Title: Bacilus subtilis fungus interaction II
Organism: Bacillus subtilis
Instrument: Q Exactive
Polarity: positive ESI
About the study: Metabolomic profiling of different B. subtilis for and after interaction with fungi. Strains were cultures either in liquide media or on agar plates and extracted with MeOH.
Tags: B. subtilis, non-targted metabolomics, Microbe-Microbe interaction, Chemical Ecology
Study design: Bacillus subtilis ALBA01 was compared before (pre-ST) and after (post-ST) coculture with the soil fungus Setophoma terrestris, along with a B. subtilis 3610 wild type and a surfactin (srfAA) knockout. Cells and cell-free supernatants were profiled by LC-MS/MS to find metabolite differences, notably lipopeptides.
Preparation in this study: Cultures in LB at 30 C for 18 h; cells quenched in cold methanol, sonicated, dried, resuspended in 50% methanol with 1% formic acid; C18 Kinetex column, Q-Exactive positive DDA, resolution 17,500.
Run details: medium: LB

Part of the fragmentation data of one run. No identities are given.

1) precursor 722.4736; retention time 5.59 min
124.9375 103
167.9799 269
176.9927 37
185.9904 68
222.0843 8
226.0211 25
287.1946 8
301.2113 43
319.6987 8
345.2954 8
367.7916 9
387.1925 12
401.2075 111
415.2224 52
423.1880 56
437.2061 33
466.2306 70
480.2473 17
652.6221 8
679.4307 39
722.4719 999

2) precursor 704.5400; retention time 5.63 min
184.0731 111
188.1076 126
190.1227 402
199.1122 50
217.1228 175
226.1230 137
227.1072 114
245.1168 285
258.1482 108
276.1592 202
286.1437 823
304.1543 548
322.1649 999
350.1605 855
434.2904 433
462.2860 771
546.4149 114
563.5051 517
574.4093 129
592.4146 56
644.4140 50
686.4903 177

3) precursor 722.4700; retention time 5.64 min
124.9375 106
167.9800 227
185.9906 112
401.2090 136
415.2239 41
423.1889 77
437.2031 20
466.2341 37
480.2523 21
510.0254 21
627.0295 21
722.4719 999

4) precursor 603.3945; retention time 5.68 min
145.0652 43
223.1438 205
228.1376 176
229.1413 124
230.1247 44
244.7808 41
246.1487 227
247.1524 187
256.1334 72
269.1481 71
274.1427 66
275.1458 59
292.1545 320
293.1577 334
325.2115 210
333.1417 57
409.2686 151
437.3317 48
483.3270 77
491.2700 43
521.3955 479
543.3772 999

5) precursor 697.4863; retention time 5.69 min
91.9589 7
110.8665 6
176.1295 7
279.1682 15
280.3320 8
372.2514 65
439.3297 56
455.3284 11
466.0518 9
471.3208 13
485.3351 182
552.4117 12
554.3957 36
568.4086 17
584.4045 136
598.4163 93
667.4810 38
672.4586 9
697.4887 999

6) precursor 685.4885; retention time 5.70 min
154.0845 9
279.1668 16
346.2357 44
360.2534 17
392.2525 8
413.3139 34
427.3282 16
429.3091 13
441.3089 7
459.3199 131
473.3355 52
526.3989 26
542.3932 60
571.4225 7
572.4040 263
586.4189 32
655.4789 59
685.4888 999

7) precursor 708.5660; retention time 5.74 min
86.0966 999
110.0968 18
118.0863 43
155.1180 22
171.1495 20
172.1331 14
185.1650 123
213.1603 91
217.1552 369
231.1703 184
330.2398 23
405.3484 76
419.3637 213
433.3433 68
447.3580 185
451.3529 15
465.3727 22
518.4307 20
550.4229 16
564.4380 93
635.5125 20
663.5018 41

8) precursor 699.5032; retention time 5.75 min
154.0842 13
267.1675 8
279.1679 23
330.2403 6
360.2515 61
392.2531 13
427.3299 55
443.3251 20
454.3430 5
455.3270 9
473.3355 202
540.4139 34
556.4094 72
568.4102 9
586.4199 346
669.4934 71
681.4887 5
699.5043 999

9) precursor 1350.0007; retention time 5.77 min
279.1676 16
360.2526 34
378.2349 10
415.3311 35
427.3291 20
461.3325 91
473.3347 104
540.4167 15
544.4055 14
556.4105 39
560.4058 59
574.4191 52
586.4183 137
643.4780 13
669.4893 39
673.4882 793
699.5043 999
960.1040 11
1101.4321 11

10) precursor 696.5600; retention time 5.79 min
86.0967 999
199.1803 62
213.1603 53
227.1754 43
231.1708 621
332.9656 39
393.3483 175
416.1542 31
421.3414 309
432.4604 34
438.3701 43
439.3515 37
538.4195 67
552.4385 59
672.3901 45

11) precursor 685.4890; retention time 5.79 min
91.9312 18
139.1725 17
369.2254 20
370.1709 21
374.2668 32
441.3452 43
443.7614 20
455.4240 20
471.2887 20
473.3348 21
487.3507 210
540.4183 30
556.4104 44
572.4133 22
586.4202 324
655.4806 72
685.4889 999

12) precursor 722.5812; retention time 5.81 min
86.0966 999
118.0864 25
127.1231 24
132.1021 34
155.1178 30
185.1649 68
186.1487 32
199.1810 67
213.1600 47
227.1755 51
231.1707 475
334.2744 21
344.2560 40
419.3640 214
447.3592 196
464.3844 24
465.3709 43
496.3491 22
497.3520 46
564.4341 47
578.4544 46
677.5142 28

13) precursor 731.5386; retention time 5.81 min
100.9731 179
142.9340 201
184.0729 358
195.0033 393
320.7484 222
346.1622 276
502.8603 225
618.3886 240
671.4462 999
713.5210 439
727.2664 278

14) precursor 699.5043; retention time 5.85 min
265.1534 14
364.2225 10
388.2826 27
441.3465 12
455.3611 32
471.3581 12
487.3514 35
501.3666 106
554.4312 31
570.4252 37
582.4254 8
586.4198 25
600.4358 207
669.4939 54
699.5044 999

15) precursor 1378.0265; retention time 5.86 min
152.0399 50
155.1285 42
295.2683 52
315.9157 47
461.3346 57
475.3509 54
487.3515 86
574.4179 88
600.4357 253
632.5972 52
687.5034 770
713.5197 999
1071.5739 62
1223.3624 62
1339.4525 60

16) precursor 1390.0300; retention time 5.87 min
600.4326 218
687.5052 103
699.5059 762
713.5189 999
725.5156 193

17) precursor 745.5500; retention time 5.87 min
195.0031 145
272.3390 17
277.1559 25
295.1666 22
380.2545 53
394.9784 19
573.3458 22
576.6872 17
685.4760 137
715.5347 69
727.5343 159
745.5500 999

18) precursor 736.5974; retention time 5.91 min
86.0966 999
118.0864 20
132.1023 41
140.1436 16
185.1653 92
186.1488 45
199.1811 61
213.1595 58
227.1759 87
231.1708 539
245.1856 68
344.2549 37
433.3793 186
461.3741 265
478.4015 47
479.3845 59
510.3656 16
511.3669 39
532.4418 20
578.4541 85
592.4700 44
663.5361 17

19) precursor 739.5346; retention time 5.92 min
86.0966 11
123.9336 5
198.9747 8
279.1674 12
302.6973 6
366.0630 6
392.2539 8
400.2822 37
414.2989 12
467.3636 36
481.3807 9
483.3538 7
513.3676 128
527.3830 59
580.4467 31
594.4625 10
596.4432 48
626.4515 272
640.4677 64
702.2296 6
709.5273 70
739.5358 999

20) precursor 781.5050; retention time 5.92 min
84.0234 42
161.9975 60
198.9743 999
216.9862 81
423.1898 60
447.3861 52
713.5173 223
753.1985 53
781.4946 360

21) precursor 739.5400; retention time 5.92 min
194.7860 7
198.9749 18
279.1675 34
400.2821 65
414.3008 43
430.7909 8
467.3626 47
481.3780 37
483.3573 19
497.3739 9
513.3687 150
527.3815 116
580.4474 29
596.4413 55
604.4498 8
626.4503 318
640.4677 93
709.5255 65
739.5361 999

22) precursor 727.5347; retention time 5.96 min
154.0840 13
279.1679 25
321.1784 5
388.2829 69
455.3611 51
471.3567 25
473.3723 6
501.3665 190
568.4459 20
584.4405 53
614.4512 184
697.5266 41
727.5353 999

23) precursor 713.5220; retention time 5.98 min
167.9909 16
261.8279 19
277.1523 19
402.3005 23
407.2033 17
469.3770 29
487.3564 28
501.3682 35
515.3799 135
535.1347 17
570.4210 19
584.4468 37
600.4351 176
614.4498 236
683.5100 95
713.5213 999

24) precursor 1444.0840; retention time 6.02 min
77.9669 20
139.8838 24
157.0741 21
238.0496 21
309.7853 21
368.7242 23
515.3805 44
527.3833 102
594.4553 36
614.4494 112
626.4511 103
628.4658 131
640.4694 92
697.5217 26
727.5351 767
739.5355 999

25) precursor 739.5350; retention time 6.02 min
154.0839 6
265.1522 11
279.1674 6
378.2376 7
414.2987 34
428.3136 8
481.3759 33
495.3933 8
497.3695 12
527.3826 112
541.3973 21
580.4469 14
594.4608 14
596.4410 20
610.4570 20
626.4517 102
640.4667 109
709.5250 56
739.5354 999

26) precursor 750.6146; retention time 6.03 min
86.0966 999
132.1019 29
140.0681 27
185.1656 111
186.1499 32
199.1808 37
213.1600 119
227.1761 47
231.1707 723
242.0621 26
344.2554 50
447.3960 222
475.3907 337
493.3995 101
587.4660 33
592.4683 61
705.5629 41

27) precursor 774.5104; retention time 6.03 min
150.0407 22
242.1545 177
243.1382 48
260.1642 101
270.1483 165
288.1597 258
298.1445 34
306.1685 83
316.1544 122
334.1664 195
352.1762 127
383.7030 20
384.8237 22
430.2226 25
486.2874 26
542.3440 127
602.3665 130
654.4692 123
658.4416 27
714.4949 265
756.5646 46
774.5020 999

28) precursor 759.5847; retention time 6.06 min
79.0547 9
176.9928 17
195.0031 639
216.1403 11
247.9644 12
485.8300 15
517.3234 12
526.2529 12
535.3235 44
540.6847 11
565.5245 54
587.5133 12
647.4513 140
759.5770 999

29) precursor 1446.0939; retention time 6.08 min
91.9255 42
210.1866 37
318.1517 37
336.1962 39
527.3806 81
602.4555 59
635.2772 43
640.4678 49
715.5349 645
727.5392 77
741.5510 167
753.5518 999
913.2298 45
1123.2166 44

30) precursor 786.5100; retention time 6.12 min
103.9789 36
116.0013 37
282.1479 161
300.1581 209
318.1693 43
346.1639 257
495.0552 40
554.3458 43
614.3698 51
726.4909 149
786.5139 999

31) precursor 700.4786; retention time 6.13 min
120.9661 97
164.0085 114
183.0648 12
201.1282 13
228.1386 70
229.1227 29
230.1540 22
246.1492 64
256.1334 128
274.1442 95
284.1294 14
292.1545 35
302.1378 62
320.1496 239
416.2044 54
528.3313 118
537.4897 49
559.4727 33
588.3551 56
640.4560 127
657.4486 26
700.4772 999

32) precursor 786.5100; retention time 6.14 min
282.1497 82
300.1595 241
300.6963 45
346.1656 181
501.4845 57
612.8272 57
726.4922 96
739.1060 55
786.5156 999

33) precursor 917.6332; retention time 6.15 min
198.9745 38
213.0920 18
215.1072 20
241.0863 37
243.1012 21
259.0962 65
261.1124 61
269.0813 33
287.0925 130
289.1099 25
305.1033 72
315.0854 59
331.3064 23
333.0979 115
351.1082 137
368.1581 16
633.3653 27
650.7905 16
745.4790 111
781.4976 18
857.6069 135
917.6334 999

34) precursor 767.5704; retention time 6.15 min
154.0847 7
185.1987 5
198.9746 34
245.7635 5
279.1701 9
428.3129 44
495.3920 39
511.3920 11
539.2565 5
541.3981 145
608.4779 37
624.4724 52
636.4630 7
654.4830 345
737.5560 48
767.5678 999

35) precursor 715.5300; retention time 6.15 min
108.1038 40
120.9662 206
164.0085 295
164.9996 37
552.5099 55
574.4924 51
602.4457 69
715.5346 999

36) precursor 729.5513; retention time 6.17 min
154.0847 12
279.1696 27
390.2989 48
392.2523 7
457.3775 41
473.3699 27
503.3824 164
570.4614 32
586.4561 69
616.4673 274
699.5410 59
729.5510 999

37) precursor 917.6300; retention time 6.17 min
198.9747 130
213.0913 50
215.1068 55
241.0869 129
243.1018 66
259.0968 205
261.1126 59
269.0815 61
287.0906 147
289.1089 52
305.1017 183
315.0862 119
333.0963 187
351.1081 134
565.0720 39
633.3614 62
642.7438 40
682.7346 41
745.4862 41
781.4966 155
857.6097 139
917.6353 999

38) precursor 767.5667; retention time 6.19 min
154.0840 6
198.9742 10
267.1682 7
279.1684 17
392.2524 6
428.3143 42
495.3930 37
511.3905 12
541.3981 117
555.4162 8
608.4786 20
624.4725 42
636.4720 5
654.4826 189
668.5008 9
737.5566 47
767.5673 999

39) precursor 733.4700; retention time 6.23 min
86.0966 999
132.1020 48
154.1588 10
155.1172 11
199.1805 115
200.1644 21
227.1754 90
245.1860 239
269.0214 10
332.3309 12
449.2143 16
461.4096 124
489.4052 138
507.4179 18
561.3422 61
621.3600 10
673.4657 72

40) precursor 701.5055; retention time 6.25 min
95.0860 21
120.9662 124
154.8413 19
161.8201 21
164.0088 155
459.3191 144
460.3056 28
488.3015 26
589.3767 42
701.5092 999

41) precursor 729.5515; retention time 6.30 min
124.1632 20
144.0044 20
264.7199 24
404.3137 40
517.4002 145
600.4716 38
616.4682 127
630.4778 186
688.1389 24
699.5390 72
729.5515 999

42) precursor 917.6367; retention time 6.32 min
198.9743 182
241.0849 61
259.0964 80
287.0905 170
305.1020 184
315.0840 56
333.0952 171
351.1067 152
499.0727 52
781.5012 68
786.7401 64
857.6093 69
862.8097 51
879.5350 50
917.6318 999

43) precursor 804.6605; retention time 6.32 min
86.0966 999
132.1019 43
173.9389 23
199.1808 115
227.1765 106
245.1864 390
487.4255 115
515.4191 165
533.4352 30
599.5385 27
646.5168 39
649.4088 26
736.4905 90

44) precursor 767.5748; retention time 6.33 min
155.8629 28
169.9638 26
198.9747 258
390.9028 27
442.3346 51
555.4145 94
654.4824 123
668.4911 37
737.5515 48
767.5726 999

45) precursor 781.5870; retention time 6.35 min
94.8802 14
196.7739 15
198.9744 383
215.8540 13
272.8238 15
279.1646 17
323.6844 17
442.3309 23
509.4094 32
555.4120 133
569.4274 20
622.4910 21
638.4894 29
668.4972 188
682.5134 20
751.5731 61
781.5903 999

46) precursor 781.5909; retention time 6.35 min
198.9744 269
220.9531 12
338.1477 12
442.3307 47
470.0690 13
509.4151 15
555.4155 95
569.4362 24
622.4918 18
638.4778 18
668.4927 133
751.5728 57
781.5906 999

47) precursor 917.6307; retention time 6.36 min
180.9974 48
187.8911 49
198.9744 112
231.1010 57
241.0858 114
245.0814 112
259.0964 207
269.0802 84
287.0912 249
305.1006 206
309.0963 59
315.0872 80
323.1096 56
333.0961 256
351.1091 248
423.9615 49
436.9321 59
458.4280 48
781.4930 67
857.6068 212
917.6310 999

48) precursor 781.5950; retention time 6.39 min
87.9771 22
105.1319 11
105.1398 13
111.9502 16
176.9929 15
198.9745 371
223.9531 17
259.9541 13
279.1674 23
336.3279 17
383.1225 16
442.3304 55
451.4777 15
509.4091 55
555.4114 183
569.4329 18
638.4824 25
668.4985 253
751.5688 75
781.5911 999

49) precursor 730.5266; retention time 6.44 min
145.8917 23
171.0656 34
184.0730 43
294.1330 319
312.1429 144
318.6959 27
391.2826 106
417.2949 31
477.3188 225
618.3984 100
716.5259 34
730.5240 999

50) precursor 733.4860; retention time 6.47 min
147.0803 24
161.0960 25
187.0757 31
189.0910 47
191.0712 15
205.0859 64
207.0672 16
207.1022 74
215.0700 52
233.0811 177
235.0980 16
237.0760 105
251.0920 107
261.0754 109
279.0862 443
297.0969 185
353.1614 19
449.2155 27
561.3395 17
621.3632 18
673.4644 87
733.4858 999

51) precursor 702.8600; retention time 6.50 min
90.9769 341
133.0225 24
158.9642 462
219.7872 25
226.9519 999
362.9259 191
430.9125 44
479.6581 28

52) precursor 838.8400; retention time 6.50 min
90.9767 231
145.0715 35
158.9644 535
216.2555 28
226.9518 999
242.2425 28
288.9069 26
362.9273 256
430.9136 193
761.3612 29

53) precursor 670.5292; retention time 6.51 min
96.8624 54
135.0809 72
151.8064 59
163.0750 367
179.0707 62
181.0495 750
181.0852 77
183.8813 52
191.0706 58
195.9505 67
207.0659 235
209.0813 378
235.0603 99
253.0707 999
309.1344 428
507.3280 57
513.6913 53

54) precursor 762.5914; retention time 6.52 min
128.0340 41
159.1186 38
171.7923 37
194.1019 35
195.0029 39
202.1241 39
216.1393 46
234.1505 46
260.1259 110
262.1459 34
288.1222 69
306.1343 46
362.1964 45
380.2058 37
491.9647 37
492.3299 40
494.3434 43
525.7736 37
538.3359 49
635.1442 39
650.4677 164
762.5950 999

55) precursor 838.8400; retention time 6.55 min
90.9767 255
158.9641 468
226.9298 33
226.9519 999
294.9388 41
320.0324 30
322.0803 26
362.9249 215
430.9153 196
732.7511 30

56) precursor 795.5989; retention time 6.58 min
81.8725 23
236.2054 24
263.8256 25
299.8455 29
431.5202 26
432.7045 25
470.3592 45
537.4404 32
583.4454 106
666.5121 35
669.4803 28
682.5125 121
696.5246 101
795.6012 999

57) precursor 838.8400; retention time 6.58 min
79.9825 30
90.9768 301
158.9643 530
226.9516 999
294.9390 33
362.9281 250
430.9137 212
556.4067 33
560.0539 36

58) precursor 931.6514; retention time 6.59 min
174.0008 50
213.0912 115
231.1020 231
233.1177 59
259.0962 486
261.1115 52
277.1060 182
283.2628 51
305.1024 373
323.1111 224
361.9273 57
392.2715 56
870.1537 67
910.4730 55
931.6482 999

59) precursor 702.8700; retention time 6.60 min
90.9767 274
140.8782 23
158.9643 505
181.1784 26
224.8488 21
226.9519 999
294.9380 33
362.9297 168
430.9094 23
435.9247 24
525.4524 21
596.6816 29

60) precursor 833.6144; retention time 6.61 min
83.9860 21
91.0573 28
100.9753 23
133.0649 28
167.0559 31
175.0757 52
193.0863 52
221.0811 145
239.0927 260
249.0753 45
259.0955 35
267.0854 307
285.0981 227
355.0690 28
356.0722 36
440.9544 29
512.4138 29
773.6010 36
833.6105 999

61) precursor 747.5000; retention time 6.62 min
88.0337 16
131.0852 18
159.0814 25
161.0966 40
167.0693 19
177.0908 34
187.0741 18
189.0918 26
205.0864 336
215.0708 17
223.0965 67
233.0813 129
251.0917 999
269.1021 148
463.2300 19
635.3725 32
674.1204 18
687.4798 80
747.5005 926

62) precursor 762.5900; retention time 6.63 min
123.9834 47
252.2930 50
260.1284 218
288.1229 63
306.1339 67
362.1994 77
393.0556 56
650.4628 115
762.5930 999

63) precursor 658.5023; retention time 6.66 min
304.1157 5
322.1259 22
416.2410 22
434.2516 109
546.3767 230
658.5026 999
